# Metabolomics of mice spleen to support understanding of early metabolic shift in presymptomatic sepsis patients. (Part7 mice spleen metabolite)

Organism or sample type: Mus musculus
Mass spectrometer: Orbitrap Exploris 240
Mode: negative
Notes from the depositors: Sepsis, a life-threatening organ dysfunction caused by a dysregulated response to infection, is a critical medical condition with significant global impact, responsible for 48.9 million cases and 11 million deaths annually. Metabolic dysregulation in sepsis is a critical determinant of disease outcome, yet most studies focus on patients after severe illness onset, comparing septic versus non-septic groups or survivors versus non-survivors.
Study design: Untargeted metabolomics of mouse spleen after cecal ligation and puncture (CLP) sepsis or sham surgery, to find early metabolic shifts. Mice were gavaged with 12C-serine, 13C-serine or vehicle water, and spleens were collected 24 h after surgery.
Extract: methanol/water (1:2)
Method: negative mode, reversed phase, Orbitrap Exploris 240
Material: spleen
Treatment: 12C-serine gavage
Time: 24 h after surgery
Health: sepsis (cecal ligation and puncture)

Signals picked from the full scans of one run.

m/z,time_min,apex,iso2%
349.829,0.06,8.3e4,-
228.846,0.09,3.7e4,-
207.837,0.10,2.5e5,-
201.889,0.10,1.8e5,-
161.850,0.10,1.1e5,-
205.840,0.11,2.6e5,-
163.847,0.11,1.3e5,-
209.834,0.11,9.5e4,-
197.808,0.11,4.9e4,-
165.844,0.11,3.9e4,-
129.867,0.12,8.2e4,-
242.887,0.12,4.5e4,-
169.925,0.13,1.2e5,-
203.886,0.13,1.1e5,-
133.907,0.13,1.1e5,-
195.811,0.13,4.6e4,-
157.899,0.15,9.9e4,-
131.951,0.15,5.0e4,-
344.829,0.15,4.1e4,-
538.747,0.17,3.9e4,-
656.715,0.18,2.5e5,10
146.931,0.18,6.1e4,-
654.720,0.18,5.6e4,-
465.787,0.19,2.3e5,11
274.859,0.19,8.5e4,-
188.941,0.19,6.8e4,-
539.787,0.19,4.5e4,-
646.686,0.19,3.7e4,-
175.942,0.19,3.6e4,-
304.869,0.21,2.8e5,-
348.859,0.21,2.8e5,-
511.793,0.21,2.3e5,-
102.934,0.21,1.2e5,-
150.983,0.21,8.7e4,-
232.931,0.21,7.7e4,-
346.865,0.21,6.7e4,-
148.919,0.21,5.9e4,-
500.785,0.21,5.1e4,-
209.927,0.21,4.9e4,-
334.880,0.21,4.9e4,-
